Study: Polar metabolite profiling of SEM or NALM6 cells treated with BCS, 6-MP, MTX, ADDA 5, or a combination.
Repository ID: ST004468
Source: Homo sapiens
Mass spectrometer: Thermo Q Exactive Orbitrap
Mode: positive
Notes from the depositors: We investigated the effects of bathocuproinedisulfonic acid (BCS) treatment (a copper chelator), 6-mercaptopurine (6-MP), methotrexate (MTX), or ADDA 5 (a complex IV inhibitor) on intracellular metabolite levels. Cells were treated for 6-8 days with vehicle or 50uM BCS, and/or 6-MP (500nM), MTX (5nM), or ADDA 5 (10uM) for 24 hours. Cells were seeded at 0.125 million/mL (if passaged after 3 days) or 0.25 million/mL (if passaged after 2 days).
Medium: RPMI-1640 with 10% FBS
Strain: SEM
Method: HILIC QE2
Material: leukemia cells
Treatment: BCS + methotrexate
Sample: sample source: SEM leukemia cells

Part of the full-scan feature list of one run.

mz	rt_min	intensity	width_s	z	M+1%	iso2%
439.119	9.85	2.1e5	19	-	-	-
76.459	9.85	1.7e5	7	-	-	-
127.039	9.85	1.6e5	15	-	-	-
426.124	9.85	1.3e5	20	-	-	-
139.055	9.88	1.1e6	12	-	-	-
428.093	9.88	5.6e5	13	-	-	-
421.108	9.88	5.2e5	22	-	-	-
267.061	9.88	3.3e5	16	-	-	-
272.999	9.88	2.9e5	13	-	-	-
244.081	9.88	2.3e5	12	-	-	-
222.097	9.88	2.0e5	25	-	-	-
164.067	9.88	1.8e5	34	-	-	-
362.083	9.88	1.7e5	19	-	-	-
309.079	9.88	1.6e5	12	-	-	-
102.091	9.88	1.4e5	7	-	-	-
376.098	9.90	6.7e5	16	1	24	-
214.119	9.90	4.0e5	39	-	-	-
184.052	9.90	2.9e5	13	-	-	-
177.033	9.90	1.9e5	13	-	-	-
330.065	9.92	5.2e5	22	-	-	-
431.075	9.92	4.6e5	19	-	-	-
560.078	9.92	4.6e5	13	-	-	-
340.989	9.92	2.3e5	10	-	-	-
530.055	9.92	2.2e5	12	-	-	-
126.266	9.92	2.1e5	12	-	-	-
245.065	9.92	1.8e5	17	-	-	-
760.583	9.92	1.7e5	23	-	-	-
375.103	9.92	1.7e5	19	-	-	-
380.168	9.92	1.6e5	28	-	-	-
261.071	9.95	9.6e5	15	-	-	-
315.080	9.95	7.8e5	13	-	-	-
437.092	9.95	6.3e5	19	-	-	-
376.026	9.95	5.4e5	12	-	-	-
454.119	9.95	4.1e5	16	-	-	-
355.011	9.95	3.7e5	12	-	-	-
310.113	9.95	3.7e5	16	-	-	-
227.066	9.95	2.5e5	22	-	-	-
332.145	9.95	2.0e5	28	-	-	-
322.124	9.95	1.9e5	13	-	-	-
155.011	9.95	1.8e5	10	-	-	-
460.119	9.95	1.7e5	18	-	-	-
90.055	9.95	1.7e5	22	-	-	-
312.092	9.95	1.3e5	13	-	-	-
981.143	9.97	5.8e5	15	1	48	-
345.034	9.97	4.4e5	7	-	-	-
279.082	9.97	3.4e5	13	-	-	-
72.044	9.97	3.1e5	12	-	-	-
430.037	9.97	2.9e5	16	-	-	-
357.008	9.97	2.2e5	10	-	-	-
461.077	9.97	2.0e5	15	-	-	-
382.145	9.97	1.5e5	34	-	-	-
123.100	9.97	1.4e5	19	-	-	-
543.026	9.97	1.3e5	13	-	-	-
217.082	9.97	1.3e5	12	-	-	-
216.087	10.00	1.1e6	20	-	-	-
195.003	10.00	7.5e5	15	-	-	-
413.065	10.00	7.0e5	19	-	-	-
154.050	10.00	4.1e5	23	-	-	-
602.156	10.00	4.0e5	12	-	-	-
203.103	10.00	3.1e5	32	-	-	-
441.060	10.00	2.9e5	15	-	-	-
398.082	10.00	2.6e5	7	-	-	-
150.055	10.00	2.3e5	45	-	-	-
336.140	10.00	2.3e5	17	-	-	-
328.124	10.00	1.8e5	13	-	-	-
475.095	10.00	1.7e5	19	-	-	-
403.098	10.00	1.6e5	7	-	-	-
243.050	10.00	1.4e5	12	-	-	-
214.071	10.02	1.3e6	19	1	14	-
397.070	10.02	8.0e5	18	-	-	-
649.094	10.02	8.0e5	13	1	22	-
448.048	10.02	5.1e5	16	-	-	-
198.076	10.02	4.4e5	19	-	-	-
277.055	10.02	2.7e5	15	-	-	-
295.102	10.02	2.3e5	32	-	-	-
517.130	10.02	2.0e5	26	-	-	-
89.071	10.02	1.8e5	10	-	-	-
356.086	10.02	1.8e5	10	-	-	-
134.060	10.02	1.6e5	9	-	-	-
162.055	10.05	7.4e5	23	-	-	-
379.059	10.05	4.5e5	18	-	-	-
280.102	10.05	3.5e5	38	-	-	-
433.091	10.05	2.5e5	13	-	-	-
124.039	10.05	2.0e5	28	-	-	-
460.203	10.05	1.8e5	65	-	-	-
136.039	10.05	1.8e5	22	-	-	-
663.452	10.05	1.6e5	19	-	-	-
243.061	10.05	1.6e5	20	-	-	-
239.149	10.05	1.4e5	15	-	-	-
331.067	10.05	1.4e5	12	-	-	-
267.119	10.05	1.4e5	19	-	-	-
378.068	10.05	1.4e5	19	-	-	-
292.114	10.07	9.4e5	44	-	-	-
180.066	10.07	8.2e5	19	-	-	-
158.154	10.07	5.4e5	119	-	-	-
489.115	10.07	5.1e5	13	-	-	-
234.097	10.07	3.3e5	54	-	-	-
953.153	10.07	2.7e5	16	-	-	-
313.066	10.07	2.4e5	18	-	-	-
547.153	10.07	2.2e5	13	-	-	-
256.106	10.07	2.1e5	7	-	-	-
339.122	10.07	1.5e5	32	-	-	-
277.150	10.09	6.3e5	10	-	-	-
494.125	10.09	1.7e5	13	-	-	-
904.109	10.09	1.6e5	12	-	-	-
273.119	10.12	1.1e6	19	-	-	-
205.082	10.12	6.5e5	16	-	-	-
499.063	10.12	5.9e5	19	1	19	-
339.070	10.12	4.7e5	12	-	-	-
321.054	10.12	4.0e5	13	-	-	-
190.071	10.12	2.9e5	44	-	-	-
132.121	10.12	2.1e5	19	-	-	-
287.159	10.12	2.0e5	9	-	-	-
161.096	10.12	1.8e5	16	-	-	-
187.024	10.12	1.5e5	9	-	-	-
209.077	10.12	1.4e5	9	-	-	-
398.072	10.12	1.4e5	12	-	-	-
143.034	10.12	1.4e5	15	-	-	-
319.066	10.12	1.3e5	10	-	-	-
245.113	10.14	1.3e6	13	-	-	-
114.091	10.14	1.1e6	34	-	-	-
215.103	10.14	5.8e5	29	-	-	-
72.044	10.14	5.5e5	9	-	-	-
176.082	10.14	2.9e5	15	-	-	-
391.134	10.14	2.8e5	42	-	-	-
153.066	10.14	2.6e5	48	-	-	-
187.071	10.14	2.3e5	35	-	-	-
491.033	10.14	2.2e5	10	-	-	-
232.093	10.14	2.1e5	9	-	-	-
344.108	10.14	1.8e5	13	-	-	-
186.096	10.14	1.7e5	35	-	-	-
178.091	10.14	1.5e5	16	-	-	-
146.165	10.14	1.2e5	13	-	-	-
265.103	10.17	1.0e6	37	-	-	-
166.083	10.17	3.5e5	10	-	-	-
450.018	10.17	3.5e5	19	-	-	-
244.191	10.17	2.7e5	457	-	-	-
136.112	10.17	2.5e5	95	-	-	-
238.082	10.17	2.4e5	16	-	-	-
362.119	10.17	1.4e5	10	-	-	-
120.068	10.17	1.3e5	7	-	-	-
230.114	10.19	6.4e5	59	-	-	-
773.151	10.19	5.1e5	12	1	38	-
302.087	10.19	4.7e5	15	-	-	-
965.100	10.19	2.4e5	10	-	-	-
625.114	10.19	2.3e5	9	-	-	-
150.128	10.19	2.0e5	140	-	-	-
139.087	10.19	1.6e5	23	-	-	-
642.032	10.19	1.4e5	10	-	-	-
97.028	10.19	1.3e5	9	-	-	-
167.068	10.22	9.7e5	16	-	-	-
341.098	10.22	6.2e5	18	-	-	-
305.098	10.22	5.8e5	51	-	-	-
405.009	10.22	3.2e5	13	-	-	-
126.055	10.22	3.1e5	44	-	-	-
374.119	10.22	2.6e5	45	-	-	-
175.072	10.22	2.4e5	32	-	-	-
183.077	10.22	2.3e5	22	-	-	-
86.060	10.22	2.3e5	41	-	-	-
315.058	10.22	2.2e5	10	-	-	-
178.123	10.22	2.1e5	31	-	-	-
384.093	10.22	2.0e5	15	-	-	-
168.085	10.22	1.4e5	10	-	-	-
138.055	10.24	1.1e6	18	-	-	-
74.024	10.24	4.3e5	19	-	-	-
228.050	10.24	3.4e5	20	-	-	-
260.053	10.24	3.3e5	9	-	-	-
348.070	10.24	2.9e5	18	-	-	-
103.039	10.24	2.2e5	25	-	-	-
194.085	10.24	1.8e5	22	-	-	-
426.991	10.24	1.8e5	9	-	-	-
306.129	10.24	1.7e5	25	-	-	-
327.008	10.24	1.4e5	16	-	-	-
166.077	10.27	1.2e6	19	-	-	-
276.119	10.27	9.7e5	15	-	-	-
166.062	10.27	7.2e5	15	-	-	-
429.059	10.27	5.7e5	18	-	-	-
630.070	10.27	5.1e5	15	-	-	-
324.059	10.27	3.2e5	12	-	-	-
178.071	10.27	2.4e5	35	-	-	-
652.053	10.27	2.3e5	41	-	-	-
166.051	10.27	2.3e5	28	-	-	-
396.113	10.27	1.9e5	26	-	-	-
415.080	10.29	9.4e5	31	-	-	-
615.153	10.29	4.4e5	10	-	-	-
385.070	10.29	3.3e5	12	-	-	-
272.076	10.29	2.7e5	35	-	-	-
314.134	10.29	2.4e5	59	-	-	-
347.108	10.29	2.2e5	31	-	-	-
360.092	10.29	2.2e5	49	-	-	-
362.108	10.29	2.1e5	15	-	-	-
361.124	10.29	1.9e5	29	-	-	-
285.094	10.29	1.7e5	196	-	-	-
143.045	10.29	1.7e5	108	-	-	-
351.103	10.31	8.2e5	28	-	-	-
323.108	10.31	5.3e5	22	-	-	-
365.118	10.31	3.8e5	29	-	-	-
166.084	10.31	3.1e5	22	-	-	-
287.087	10.31	3.0e5	37	-	-	-
463.119	10.31	3.0e5	19	-	-	-
